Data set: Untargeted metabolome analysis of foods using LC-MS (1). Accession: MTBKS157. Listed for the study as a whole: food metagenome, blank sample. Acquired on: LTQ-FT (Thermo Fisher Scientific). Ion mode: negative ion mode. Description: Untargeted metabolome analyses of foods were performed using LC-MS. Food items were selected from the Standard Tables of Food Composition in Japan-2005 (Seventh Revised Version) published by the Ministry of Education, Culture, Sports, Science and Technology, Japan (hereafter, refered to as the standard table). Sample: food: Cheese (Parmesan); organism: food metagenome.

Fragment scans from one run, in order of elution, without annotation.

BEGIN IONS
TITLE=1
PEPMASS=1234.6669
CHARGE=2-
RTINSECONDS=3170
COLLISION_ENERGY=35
1190.918 39
1191.719 1
1212.899 100
END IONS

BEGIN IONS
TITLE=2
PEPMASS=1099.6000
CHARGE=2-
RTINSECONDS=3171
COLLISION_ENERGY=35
973.023 1
1055.824 36
1077.764 100
END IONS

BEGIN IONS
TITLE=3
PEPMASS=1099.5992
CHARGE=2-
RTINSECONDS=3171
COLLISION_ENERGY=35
972.555 1
1055.569 43
1077.548 100
END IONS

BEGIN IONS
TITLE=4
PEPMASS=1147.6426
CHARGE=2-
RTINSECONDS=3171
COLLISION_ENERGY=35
1103.984 44
1104.739 1
1125.916 100
1981.096 2
END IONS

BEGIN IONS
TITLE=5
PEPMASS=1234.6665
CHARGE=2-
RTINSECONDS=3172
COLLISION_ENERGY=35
1190.808 51
1212.735 100
END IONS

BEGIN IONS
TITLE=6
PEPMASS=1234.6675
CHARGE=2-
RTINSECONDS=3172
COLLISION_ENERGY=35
1190.674 17
1191.347 22
1212.922 100
END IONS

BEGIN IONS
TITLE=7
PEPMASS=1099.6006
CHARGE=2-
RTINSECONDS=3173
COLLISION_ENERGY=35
1055.879 35
1077.786 100
END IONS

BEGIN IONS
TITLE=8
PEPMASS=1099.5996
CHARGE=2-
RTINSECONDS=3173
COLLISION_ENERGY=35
972.597 1
1055.683 41
1077.526 100
END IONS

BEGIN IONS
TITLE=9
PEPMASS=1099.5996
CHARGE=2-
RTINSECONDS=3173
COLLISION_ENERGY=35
972.691 1
1055.979 33
1077.899 100
END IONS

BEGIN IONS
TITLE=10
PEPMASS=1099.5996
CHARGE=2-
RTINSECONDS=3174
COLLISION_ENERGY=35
973.285 2
1056.427 33
1057.210 1
1078.330 100
1965.760 1
END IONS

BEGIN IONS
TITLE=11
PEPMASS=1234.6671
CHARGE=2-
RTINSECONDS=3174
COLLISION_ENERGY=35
1190.836 50
1203.832 2
1212.768 100
1976.112 1
END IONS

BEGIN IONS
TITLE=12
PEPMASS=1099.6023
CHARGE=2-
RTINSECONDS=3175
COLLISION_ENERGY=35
972.778 1
1055.837 38
1077.754 100
END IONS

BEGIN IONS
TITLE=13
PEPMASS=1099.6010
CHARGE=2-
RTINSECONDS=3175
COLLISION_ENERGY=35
969.420 2
972.537 1
1055.576 40
1077.505 100
END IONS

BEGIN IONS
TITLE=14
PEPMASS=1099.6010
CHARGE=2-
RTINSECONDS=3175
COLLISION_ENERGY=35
972.843 2
1055.615 12
1056.237 20
1077.902 100
END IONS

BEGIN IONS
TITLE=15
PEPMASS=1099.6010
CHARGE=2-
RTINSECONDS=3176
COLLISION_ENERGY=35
1056.417 30
1057.210 2
1078.383 100
END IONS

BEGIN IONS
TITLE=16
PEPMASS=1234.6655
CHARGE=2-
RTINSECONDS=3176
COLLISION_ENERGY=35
1190.967 43
1191.757 1
1212.898 100
END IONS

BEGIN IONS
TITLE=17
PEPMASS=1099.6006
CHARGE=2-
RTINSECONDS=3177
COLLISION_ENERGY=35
972.859 1
1055.916 30
1056.739 3
1077.301 2
1077.951 100
END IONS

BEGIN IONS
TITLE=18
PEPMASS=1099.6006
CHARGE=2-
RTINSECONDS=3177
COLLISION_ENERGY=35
1056.065 12
1056.741 23
1078.417 100
END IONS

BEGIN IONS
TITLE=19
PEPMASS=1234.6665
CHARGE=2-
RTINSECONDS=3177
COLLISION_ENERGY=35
1190.689 51
1212.550 100
END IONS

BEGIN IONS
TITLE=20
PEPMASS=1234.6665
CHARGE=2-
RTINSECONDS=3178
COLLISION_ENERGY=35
1191.358 42
1213.302 100
END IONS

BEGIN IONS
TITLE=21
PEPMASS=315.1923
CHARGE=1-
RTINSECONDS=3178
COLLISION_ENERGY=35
129.987 100
166.003 17
184.041 49
199.160 9
227.186 1
243.077 6
253.278 2
271.234 18
END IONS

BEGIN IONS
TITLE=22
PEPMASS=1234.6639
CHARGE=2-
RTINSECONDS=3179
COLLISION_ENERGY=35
1190.615 50
1212.597 100
END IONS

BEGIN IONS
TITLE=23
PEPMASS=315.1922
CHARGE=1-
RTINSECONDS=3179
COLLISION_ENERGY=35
130.057 100
140.060 2
166.071 17
183.998 53
199.238 7
227.156 1
243.227 7
253.214 2
271.309 20
END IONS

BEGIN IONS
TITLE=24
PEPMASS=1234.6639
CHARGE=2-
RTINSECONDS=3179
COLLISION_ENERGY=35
1191.376 40
1213.315 100
END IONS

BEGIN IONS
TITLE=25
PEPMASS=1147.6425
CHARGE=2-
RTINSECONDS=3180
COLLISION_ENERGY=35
1104.208 25
1104.862 16
1126.342 100
END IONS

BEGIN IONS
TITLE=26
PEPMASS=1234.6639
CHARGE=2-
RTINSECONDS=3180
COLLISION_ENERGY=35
1191.866 42
1213.798 100
END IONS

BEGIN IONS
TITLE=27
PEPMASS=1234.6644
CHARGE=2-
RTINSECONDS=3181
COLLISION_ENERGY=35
1190.676 55
1203.780 2
1212.575 100
END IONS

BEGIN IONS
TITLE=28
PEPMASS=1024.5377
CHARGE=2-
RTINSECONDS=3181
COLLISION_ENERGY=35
374.356 3
789.460 6
790.145 4
829.333 12
830.032 6
838.222 85
893.060 4
893.756 7
902.216 100
911.020 11
911.687 5
942.219 4
950.982 4
1003.740 3
1007.158 7
1579.814 3
1656.713 4
1657.734 3
END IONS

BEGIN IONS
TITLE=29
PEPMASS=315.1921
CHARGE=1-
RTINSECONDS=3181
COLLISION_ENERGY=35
122.068 1
130.021 100
140.069 2
166.092 15
184.013 51
199.210 10
243.123 6
253.170 2
271.221 15
END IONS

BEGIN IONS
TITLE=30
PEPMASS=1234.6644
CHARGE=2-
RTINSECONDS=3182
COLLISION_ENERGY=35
1191.385 43
1213.313 100
END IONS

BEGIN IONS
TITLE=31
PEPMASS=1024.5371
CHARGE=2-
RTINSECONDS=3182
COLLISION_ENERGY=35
374.325 5
789.550 8
808.480 4
817.125 3
829.486 21
838.091 85
893.193 11
902.053 100
911.077 13
942.123 5
951.035 5
959.520 2
1003.719 4
1007.086 5
1579.835 5
1656.769 5
1676.794 3
1804.789 4
END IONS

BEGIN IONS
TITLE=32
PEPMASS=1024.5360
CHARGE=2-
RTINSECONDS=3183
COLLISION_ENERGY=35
374.258 4
789.758 9
808.273 3
829.606 24
838.223 83
893.371 10
902.269 100
911.281 14
942.237 5
1003.927 3
1006.941 5
1007.564 2
1579.831 3
1580.878 2
1656.712 4
1676.876 3
1804.873 3
1805.890 2
END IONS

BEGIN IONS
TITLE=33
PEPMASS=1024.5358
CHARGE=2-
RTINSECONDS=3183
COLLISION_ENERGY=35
374.313 5
789.534 12
808.683 3
829.589 26
837.992 73
838.655 20
845.174 3
893.179 13
902.145 100
911.056 16
941.963 3
951.014 7
1003.837 5
1006.952 3
1656.668 6
1657.893 3
1676.806 6
1804.785 4
END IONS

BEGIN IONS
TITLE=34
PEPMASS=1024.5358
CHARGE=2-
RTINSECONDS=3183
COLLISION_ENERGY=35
374.238 7
789.818 14
829.748 25
838.353 100
839.125 12
893.002 6
893.723 16
902.051 52
902.677 89
910.987 9
911.820 15
942.346 7
951.328 5
1003.358 4
1007.150 6
1656.758 5
1657.818 6
1979.816 7
END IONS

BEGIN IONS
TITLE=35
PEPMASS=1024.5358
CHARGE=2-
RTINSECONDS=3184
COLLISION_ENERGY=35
374.352 4
790.215 9
829.918 13
830.784 7
838.457 53
839.186 33
893.726 9
894.592 5
902.698 100
903.591 13
911.426 9
912.205 13
942.753 4
951.430 5
1004.432 6
1007.379 3
1008.181 4
1677.818 3
END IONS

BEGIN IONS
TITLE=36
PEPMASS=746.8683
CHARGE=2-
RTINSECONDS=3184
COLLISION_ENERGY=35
482.526 1
666.938 2
679.552 5
688.043 100
696.984 2
716.204 1
717.060 2
729.011 34
737.979 17
END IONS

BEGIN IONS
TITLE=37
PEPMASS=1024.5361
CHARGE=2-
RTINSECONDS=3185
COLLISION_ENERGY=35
374.279 6
789.706 10
829.346 17
830.159 8
838.266 73
839.110 3
845.448 4
893.361 13
902.228 100
903.099 6
911.262 14
942.137 4
951.010 4
1003.465 3
1007.075 8
1579.895 4
1656.689 3
1657.651 3
END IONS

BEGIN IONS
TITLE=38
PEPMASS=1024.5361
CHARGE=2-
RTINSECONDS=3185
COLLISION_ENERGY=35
374.148 5
789.535 12
808.463 3
829.350 30
830.148 3
838.115 100
845.245 3
893.186 13
902.108 91
911.141 15
942.034 5
950.898 4
959.878 3
1003.685 4
1006.773 5
1656.780 6
1676.888 4
1804.780 4
END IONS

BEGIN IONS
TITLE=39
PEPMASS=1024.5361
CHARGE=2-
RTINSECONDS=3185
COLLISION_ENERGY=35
374.339 5
789.828 7
828.958 4
829.878 17
838.360 83
839.081 21
893.475 14
894.259 4
902.365 100
903.080 20
911.393 19
942.685 6
951.596 3
1003.879 3
1007.203 4
1007.917 3
1580.872 3
1805.729 3
END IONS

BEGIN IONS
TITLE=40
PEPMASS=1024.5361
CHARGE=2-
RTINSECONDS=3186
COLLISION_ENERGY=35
374.269 4
790.177 10
829.353 4
830.256 18
831.141 2
838.414 40
839.148 43
881.885 2
893.983 12
902.755 100
903.750 11
911.762 17
942.643 3
951.709 3
1007.644 5
1657.889 3
1658.939 2
1806.956 2
END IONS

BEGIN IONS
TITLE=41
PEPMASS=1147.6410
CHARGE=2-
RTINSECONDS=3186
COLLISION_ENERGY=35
1103.634 39
1104.317 3
1125.626 100
END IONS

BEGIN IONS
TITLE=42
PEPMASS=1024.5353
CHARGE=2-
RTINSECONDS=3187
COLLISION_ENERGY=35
374.152 5
789.777 11
829.397 14
830.110 14
838.292 74
839.087 16
893.380 12
894.132 5
902.302 100
903.060 21
911.322 16
912.158 4
942.316 4
951.179 4
1007.253 5
1657.862 4
1806.035 4
1964.757 6
END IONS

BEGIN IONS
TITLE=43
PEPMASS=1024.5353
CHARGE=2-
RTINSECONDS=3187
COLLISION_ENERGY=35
374.183 4
790.073 7
829.833 17
830.692 8
837.933 8
838.732 69
839.650 6
893.769 11
894.681 3
902.720 100
903.619 8
911.490 9
912.203 10
942.435 3
951.358 3
1004.198 4
1007.521 3
1657.833 4
END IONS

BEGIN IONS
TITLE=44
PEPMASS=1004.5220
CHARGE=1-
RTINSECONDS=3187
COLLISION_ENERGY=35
341.289 3
367.324 3
394.303 6
397.242 10
398.441 3
420.497 3
438.442 41
452.435 11
606.406 100
626.298 6
703.479 29
739.554 5
836.545 67
942.392 4
950.614 3
951.341 6
986.511 27
987.555 9
END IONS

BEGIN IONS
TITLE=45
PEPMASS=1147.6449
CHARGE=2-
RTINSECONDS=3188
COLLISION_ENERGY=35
1103.742 54
1125.716 100
END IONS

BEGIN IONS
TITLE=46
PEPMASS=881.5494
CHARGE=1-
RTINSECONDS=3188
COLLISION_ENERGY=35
266.262 6
310.136 5
393.343 5
471.415 13
492.413 6
523.510 13
524.565 3
538.548 3
570.503 7
620.345 6
669.442 12
706.534 26
732.578 78
750.503 100
822.757 21
837.704 4
858.897 3
863.714 17
END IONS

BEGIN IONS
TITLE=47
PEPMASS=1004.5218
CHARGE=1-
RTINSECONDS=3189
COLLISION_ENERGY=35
300.210 6
341.250 3
394.262 5
397.280 13
438.378 46
452.497 11
493.391 4
588.478 4
606.489 100
626.372 7
703.382 43
739.346 6
836.503 79
942.326 4
950.978 9
951.623 3
986.578 33
987.610 13
END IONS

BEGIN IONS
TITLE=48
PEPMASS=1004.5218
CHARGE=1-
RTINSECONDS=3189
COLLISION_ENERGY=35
300.176 4
394.266 7
397.302 13
398.448 5
438.440 39
439.404 13
452.417 10
606.459 100
607.527 43
626.448 7
703.427 39
704.411 13
739.514 5
836.530 51
837.500 35
986.505 20
987.511 30
988.518 6
END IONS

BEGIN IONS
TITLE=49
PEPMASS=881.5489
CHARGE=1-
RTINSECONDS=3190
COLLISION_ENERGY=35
266.196 7
310.188 3
340.205 3
393.384 4
471.405 13
492.486 10
505.505 4
523.456 15
524.422 4
570.488 8
669.511 12
706.556 20
732.489 76
750.547 100
822.523 25
823.182 8
837.677 3
863.714 21
END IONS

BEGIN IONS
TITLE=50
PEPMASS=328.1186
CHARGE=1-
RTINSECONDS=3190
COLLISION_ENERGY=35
119.049 2
145.997 2
147.069 3
162.973 3
164.038 2
180.064 21
181.162 4
192.064 49
193.171 11
222.083 13
223.205 3
266.141 100
267.131 45
284.099 10
285.228 4
310.130 8
311.255 5
314.098 6
END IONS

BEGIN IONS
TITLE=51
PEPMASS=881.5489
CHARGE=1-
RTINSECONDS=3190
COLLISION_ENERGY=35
310.207 6
471.394 13
492.457 8
523.467 12
524.449 7
570.541 7
669.481 14
706.583 15
707.706 8
732.554 61
733.610 31
750.520 100
751.612 43
814.496 7
822.922 25
823.642 10
863.879 16
864.527 10
END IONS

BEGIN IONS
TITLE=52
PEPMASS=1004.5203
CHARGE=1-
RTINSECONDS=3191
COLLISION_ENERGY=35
300.214 4
341.414 3
367.341 3
394.384 8
396.386 4
397.271 9
438.459 39
452.431 11
493.463 3
535.325 3
606.468 100
626.426 5
703.365 32
739.523 5
836.569 71
950.810 3
986.529 29
987.461 10
END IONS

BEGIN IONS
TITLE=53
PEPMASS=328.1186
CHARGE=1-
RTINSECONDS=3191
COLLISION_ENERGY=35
119.016 1
133.995 1
145.984 2
147.033 2
160.110 1
163.010 2
180.034 16
192.080 40
222.153 10
266.204 100
284.147 8
310.142 7
END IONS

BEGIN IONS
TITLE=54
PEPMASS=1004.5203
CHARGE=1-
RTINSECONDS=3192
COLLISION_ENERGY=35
300.178 4
341.391 4
394.361 8
397.253 12
398.394 4
438.417 36
439.511 9
452.378 7
606.463 100
607.534 26
626.405 5
703.404 32
704.522 8
739.456 4
836.507 51
837.556 24
986.582 21
987.563 19
END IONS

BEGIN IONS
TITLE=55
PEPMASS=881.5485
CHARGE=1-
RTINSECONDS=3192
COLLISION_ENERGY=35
266.222 5
310.245 3
393.451 4
471.496 10
492.475 5
523.484 14
524.435 3
570.486 5
620.616 4
669.571 12
706.592 16
732.529 65
750.485 100
751.636 4
814.166 3
822.647 26
837.636 3
863.645 18
END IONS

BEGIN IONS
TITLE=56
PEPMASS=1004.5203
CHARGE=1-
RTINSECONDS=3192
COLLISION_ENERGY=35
394.311 7
397.282 14
398.259 10
438.468 32
439.432 28
452.363 9
453.438 7
606.467 62
607.467 100
608.465 18
703.452 18
704.442 38
705.460 8
836.717 18
837.562 76
838.505 23
987.561 34
988.547 23
END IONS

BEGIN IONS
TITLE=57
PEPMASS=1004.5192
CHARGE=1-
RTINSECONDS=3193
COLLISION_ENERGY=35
300.220 4
394.454 5
396.398 4
397.251 12
438.440 37
439.500 8
452.399 8
606.460 100
607.446 27
626.433 6
703.405 34
704.536 10
739.458 4
836.505 58
837.515 23
986.533 22
987.563 19
988.573 4
END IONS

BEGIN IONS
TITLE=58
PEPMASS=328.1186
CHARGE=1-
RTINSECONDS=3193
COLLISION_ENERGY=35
134.017 1
146.099 2
146.985 2
160.073 1
163.065 3
180.093 18
192.090 43
222.155 12
266.246 100
284.202 9
310.152 8
END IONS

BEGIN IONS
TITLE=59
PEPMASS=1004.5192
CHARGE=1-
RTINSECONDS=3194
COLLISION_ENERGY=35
397.267 11
398.234 13
438.450 31
439.442 28
452.368 10
453.432 9
606.474 63
607.458 100
608.471 29
703.555 19
704.456 35
705.568 10
836.691 18
837.547 69
838.554 34
987.572 29
988.552 34
989.554 8
END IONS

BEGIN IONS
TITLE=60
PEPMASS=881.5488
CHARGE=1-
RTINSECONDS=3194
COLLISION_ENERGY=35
266.292 5
393.421 6
471.382 16
492.431 8
523.464 13
524.448 7
570.334 7
669.523 13
670.586 7
706.573 18
707.625 10
732.512 58
733.627 33
750.540 100
751.534 47
822.912 30
823.704 6
864.094 35
END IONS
